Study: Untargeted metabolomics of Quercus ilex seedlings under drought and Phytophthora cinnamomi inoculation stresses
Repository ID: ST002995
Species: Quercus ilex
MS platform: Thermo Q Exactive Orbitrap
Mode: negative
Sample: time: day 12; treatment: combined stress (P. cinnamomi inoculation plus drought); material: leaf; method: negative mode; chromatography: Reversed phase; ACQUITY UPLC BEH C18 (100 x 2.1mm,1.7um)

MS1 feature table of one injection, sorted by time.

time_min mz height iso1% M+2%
6.38 423.2962 1.1e6 - -
6.38 745.2705 9.9e5 - -
6.38 481.2078 9.4e5 - -
6.38 263.1287 8.9e5 - -
6.38 527.2130 7.8e5 - -
6.38 685.2328 7.3e5 - -
6.38 491.2836 7.2e5 - -
6.38 603.2453 6.7e5 - -
6.38 226.9274 6.3e5 - -
6.38 595.2002 6.1e5 - -
6.38 459.1486 5.8e5 - -
6.38 571.2393 5.1e5 - -
6.38 391.1608 5.0e5 - -
6.38 284.9157 3.5e5 - -
6.40 441.1975 4.1e6 23 -
6.40 415.1972 1.2e6 - -
6.40 643.1302 9.7e5 - -
6.40 520.9095 8.8e5 - -
6.40 535.1818 8.3e5 - -
6.40 254.9263 7.2e5 - -
6.40 280.8980 6.3e5 - -
6.40 747.2861 4.3e5 36 -
6.40 373.1288 4.0e5 - -
6.40 461.1450 3.9e5 - -
6.40 565.1925 3.6e5 - -
6.41 249.0800 3.5e6 - -
6.41 583.3331 1.8e6 33 -
6.41 537.3270 1.3e6 - -
6.41 601.2294 1.1e6 32 -
6.41 651.3206 9.5e5 - -
6.41 263.0899 8.2e5 - -
6.41 659.2349 7.6e5 - -
6.41 753.3122 6.6e5 52 -
6.41 197.1182 6.3e5 - -
6.41 581.2236 6.2e5 - -
6.41 517.1709 5.9e5 - -
6.41 266.9188 5.8e5 - -
6.41 617.2230 5.7e5 - -
6.41 661.2130 5.5e5 - -
6.41 577.2495 5.0e5 - -
6.41 649.2116 4.4e5 - -
6.41 631.2604 3.7e5 - -
6.41 663.2662 3.6e5 - -
6.42 569.2233 2.0e6 28 73
6.42 671.1979 1.6e6 34 -
6.42 633.2547 1.4e6 33 -
6.42 805.2919 1.4e6 - -
6.42 533.2233 9.5e5 26 -
6.42 511.1814 9.4e5 21 -
6.42 517.1904 8.3e5 20 -
6.42 319.1183 6.8e5 - -
6.42 529.0593 4.2e5 - -
6.44 112.9814 2.5e6 - -
6.44 512.2030 2.2e6 25 -
6.44 501.1614 1.7e6 20 -
6.44 451.1820 1.0e6 - -
6.44 197.9631 9.1e5 - -
6.44 481.2288 8.4e5 26 -
6.44 533.0934 8.0e5 - -
6.44 451.1396 7.9e5 - -
6.44 549.2551 7.4e5 - -
6.44 599.2341 6.6e5 - -
6.44 567.2654 6.2e5 - -
6.44 451.2187 5.0e5 - -
6.44 396.0122 3.7e5 - -
6.44 407.2645 3.6e5 - -
6.45 383.1321 3.2e6 21 -
6.45 110.9757 3.0e6 - -
6.45 527.2339 2.8e6 22 -
6.45 328.0248 2.7e6 13 -
6.45 541.2285 1.8e6 20 -
6.45 319.0771 1.6e6 - -
6.45 413.1216 1.5e6 - -
6.45 577.2081 1.4e6 24 34
6.45 395.1918 1.3e6 20 -
6.45 639.2055 1.3e6 33 -
6.45 229.0503 1.2e6 - -
6.45 387.1446 9.9e5 - -
6.45 559.2182 9.6e5 - -
6.45 699.2500 8.1e5 37 -
6.45 437.2754 8.1e5 - -
6.45 451.1200 7.0e5 - -
6.45 507.1868 6.6e5 - -
6.45 505.2629 6.5e5 31 -
6.45 673.1799 5.9e5 - -
6.45 283.0276 5.5e5 - -
6.45 595.2219 5.5e5 - -
6.45 435.1042 4.9e5 - -
6.45 551.1041 3.7e5 - -
6.45 609.2162 3.6e5 - -
6.45 229.1079 3.5e5 - -
6.46 251.0899 4.1e6 11 -
6.46 675.2865 1.0e6 - -
6.46 461.1076 9.9e5 - -
6.46 463.1800 9.2e5 21 -
6.46 525.1974 6.3e5 - -
6.46 121.1022 5.7e5 - -
6.46 521.2021 5.6e5 - -
6.46 303.0611 5.1e5 - -
6.46 613.1194 4.8e5 - -
